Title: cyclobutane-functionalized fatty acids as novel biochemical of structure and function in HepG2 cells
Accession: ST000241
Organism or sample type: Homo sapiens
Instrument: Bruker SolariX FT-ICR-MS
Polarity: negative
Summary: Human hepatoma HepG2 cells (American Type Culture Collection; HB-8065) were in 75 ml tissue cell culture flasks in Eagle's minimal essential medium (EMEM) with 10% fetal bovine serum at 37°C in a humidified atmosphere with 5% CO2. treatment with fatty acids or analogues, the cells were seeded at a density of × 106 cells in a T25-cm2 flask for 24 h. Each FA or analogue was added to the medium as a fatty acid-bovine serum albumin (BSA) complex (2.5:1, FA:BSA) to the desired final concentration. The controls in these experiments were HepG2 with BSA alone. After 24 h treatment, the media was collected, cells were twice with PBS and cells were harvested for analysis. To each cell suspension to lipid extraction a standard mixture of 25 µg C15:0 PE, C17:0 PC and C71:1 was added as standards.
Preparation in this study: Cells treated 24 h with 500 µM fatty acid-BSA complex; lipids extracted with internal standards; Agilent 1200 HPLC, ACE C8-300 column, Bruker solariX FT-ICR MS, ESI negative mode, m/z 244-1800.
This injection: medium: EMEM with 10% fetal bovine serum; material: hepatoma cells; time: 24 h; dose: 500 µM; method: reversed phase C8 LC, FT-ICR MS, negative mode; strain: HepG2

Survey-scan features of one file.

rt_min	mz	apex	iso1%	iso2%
28.27	961.776	1.2e5	-	-
28.28	1036.767	1.4e5	-	-
28.36	905.701	1.0e5	-	-
28.37	1002.810	1.4e5	-	-
28.42	444.380	5.5e4	-	-
28.51	443.878	1.1e5	-	-
28.66	904.698	1.4e5	-	-
28.66	742.522	8.4e4	-	-
28.67	826.537	1.3e5	-	-
28.67	1002.809	1.2e5	-	-
28.67	720.529	9.0e4	-	-
28.70	745.541	1.2e5	-	-
28.70	979.766	1.1e5	-	-
28.70	1331.979	1.1e5	-	-
28.72	830.570	1.2e5	-	-
28.79	905.703	8.9e4	-	-
28.79	258.858	6.2e4	-	-
28.81	856.583	8.6e4	-	-
28.82	766.521	1.1e5	-	-
28.84	915.738	1.3e5	-	-
28.84	751.514	1.2e5	-	-
28.85	1004.824	1.3e5	-	-
28.85	827.083	1.2e5	-	-
28.90	830.569	1.3e5	61	-
29.02	920.729	8.8e4	-	-
29.05	981.725	8.3e4	-	-
29.17	744.538	1.3e5	-	-
29.18	806.571	9.3e4	-	-
29.20	805.558	1.1e5	-	-
29.21	258.858	6.9e4	-	-
29.24	826.537	1.0e5	-	-
29.27	957.783	1.2e5	-	-
29.30	459.196	8.9e4	-	-
29.33	830.569	1.3e5	-	-
29.42	904.697	9.0e4	-	-
29.47	827.539	1.0e5	-	-
29.47	905.703	8.4e4	-	-
29.47	766.520	8.2e4	-	-
29.48	1201.967	1.2e5	90	-
29.51	826.538	9.5e4	-	-
29.53	856.583	7.4e4	-	-
29.56	742.522	1.2e5	-	-
29.56	459.196	7.4e4	-	-
29.59	1258.021	1.2e5	-	-
29.59	805.559	1.0e5	-	-
29.62	258.858	6.9e4	-	-
29.66	905.702	7.3e4	-	-
29.73	852.554	8.4e4	-	-
29.75	856.583	1.1e5	-	-
29.81	806.571	1.1e5	-	-
29.81	805.560	1.1e5	-	-
29.81	904.698	8.4e4	-	-
29.84	827.082	1.4e5	-	-
29.87	766.519	6.1e4	-	-
29.88	1004.610	1.3e5	-	-
29.97	826.538	1.2e5	-	-
30.00	742.521	9.3e4	-	-
30.12	459.196	1.1e5	-	-
30.18	258.858	7.4e4	-	-
30.29	649.956	7.9e4	-	-
30.44	798.582	9.2e4	-	-
30.45	258.858	5.8e4	-	-
30.65	826.538	9.5e4	-	-
30.69	856.583	8.9e4	-	-
30.71	742.521	1.2e5	-	-
30.75	830.570	1.3e5	-	-
30.78	852.554	1.0e5	-	-
30.80	459.196	1.1e5	-	-
30.84	742.521	1.0e5	-	-
30.93	819.528	9.7e4	-	-
31.20	459.196	1.1e5	-	-
31.28	766.520	8.0e4	-	-
31.31	852.551	9.3e4	-	-
31.44	829.557	1.2e5	-	-
31.64	806.572	1.1e5	-	-
31.74	819.528	1.1e5	-	-
31.80	223.036	5.2e4	-	-
31.82	459.196	9.9e4	-	-
31.83	806.572	1.1e5	-	-
31.85	649.967	7.0e4	-	-
31.88	671.067	1.3e5	-	-
31.89	830.568	1.2e5	-	-
31.89	776.544	1.0e5	-	-
31.92	719.525	9.6e4	-	-
31.97	827.082	1.4e5	-	-
32.04	844.509	1.0e5	-	-
32.13	806.572	1.3e5	-	-
32.23	827.082	1.2e5	-	-
32.26	829.557	1.3e5	-	-
32.31	719.526	8.4e4	-	-
32.35	805.560	1.0e5	-	-
32.43	829.557	1.3e5	-	-
32.46	844.508	8.4e4	-	-
32.50	805.559	1.2e5	-	-
32.50	806.572	1.1e5	-	-
32.55	852.552	8.6e4	-	-
32.56	459.196	1.3e5	-	-
32.76	844.509	9.2e4	-	-
32.76	719.526	8.9e4	-	-
32.77	776.544	8.3e4	-	-
32.83	806.571	1.1e5	-	-
32.83	981.096	7.5e4	-	-
32.89	819.529	1.0e5	-	-
32.97	776.544	1.1e5	-	-
33.12	819.528	1.1e5	-	-
33.18	844.510	1.1e5	-	-
33.22	776.507	9.0e4	-	-
33.28	829.557	1.4e5	-	-
33.29	805.559	1.1e5	-	-
33.36	826.540	7.1e4	-	-
33.37	806.571	1.2e5	-	-
33.38	830.570	1.1e5	-	-
33.49	742.521	7.6e4	-	-
33.55	669.057	7.7e4	-	-
33.61	819.529	1.1e5	-	-
33.67	981.099	1.2e5	-	-
33.83	856.583	1.1e5	-	-
33.85	776.544	1.1e5	-	-
33.86	794.518	9.3e4	-	-
33.88	806.572	1.1e5	-	-
33.88	804.542	1.0e5	-	-
33.92	767.501	8.9e4	-	-
33.94	805.557	9.8e4	-	-
33.97	718.523	1.1e5	-	-
34.00	459.196	1.0e5	-	-
34.03	776.506	9.7e4	-	-
34.09	830.570	1.2e5	-	-
34.22	767.500	8.6e4	-	-
34.24	718.523	1.3e5	-	-
34.27	794.517	1.1e5	-	-
34.33	981.098	9.3e4	-	-
34.37	459.196	7.9e4	-	-
34.43	776.544	9.8e4	-	-
34.44	806.571	9.8e4	-	-
34.46	794.517	1.1e5	-	-
34.49	830.570	1.2e5	-	-
34.49	718.522	7.8e4	-	-
34.49	820.532	7.0e4	-	-
34.55	459.196	1.1e5	-	-
34.62	650.571	7.7e4	-	-
34.83	819.529	1.1e5	-	-
34.89	459.196	1.1e5	-	-
34.97	718.523	1.1e5	-	-
35.04	805.560	9.2e4	-	-
35.09	776.543	9.1e4	-	-
35.19	830.570	1.1e5	-	-
35.24	459.196	7.1e4	-	-
35.27	805.559	9.2e4	-	-
35.31	806.572	1.0e5	-	-
35.31	718.523	8.9e4	-	-
35.48	819.530	9.4e4	-	-
35.57	830.570	1.4e5	-	-
35.57	804.542	9.7e4	-	-
35.66	459.196	1.1e5	-	-
35.66	794.518	1.0e5	-	-
35.67	852.554	6.8e4	-	-
35.69	819.529	8.9e4	-	-
35.76	830.570	8.0e4	-	-
35.82	804.540	1.2e5	-	-
35.82	819.529	1.1e5	-	-
35.85	844.509	1.2e5	-	-
35.87	776.544	9.8e4	-	-
35.87	650.444	7.3e4	-	-
35.88	718.523	1.2e5	-	-
35.96	828.085	9.8e4	-	-
36.00	806.572	8.0e4	-	-
36.06	459.196	1.1e5	-	-
36.08	830.570	9.6e4	-	-
36.08	669.057	7.6e4	-	-
36.22	718.523	1.1e5	-	-
36.22	776.544	1.0e5	-	-
36.28	844.508	1.2e5	-	-
36.33	819.528	1.1e5	-	-
36.33	981.096	1.1e5	-	-
36.40	831.575	8.3e4	-	-
36.46	806.572	9.8e4	-	-
36.49	830.570	1.2e5	-	-
36.49	258.858	8.0e4	-	-
36.55	459.196	9.8e4	-	-
36.67	981.098	9.3e4	-	-
36.69	844.509	1.2e5	-	-
36.72	459.196	1.0e5	-	-
36.87	981.097	7.6e4	-	-
36.93	806.572	1.2e5	-	-
36.93	819.529	1.0e5	-	-
37.09	459.196	7.9e4	-	-
37.14	819.528	9.3e4	-	-
37.14	981.096	9.1e4	-	-
37.20	806.571	1.1e5	-	-
37.21	794.516	8.0e4	-	-
37.24	805.558	1.0e5	-	-
37.44	981.098	1.1e5	-	-
37.44	258.858	7.3e4	-	-
37.50	718.523	1.1e5	-	-
37.78	854.568	8.3e4	-	-
37.90	981.097	1.2e5	-	-
37.93	870.523	8.7e4	-	-
37.98	459.196	9.4e4	-	-
37.98	804.542	8.2e4	-	-
38.13	805.560	9.9e4	-	-
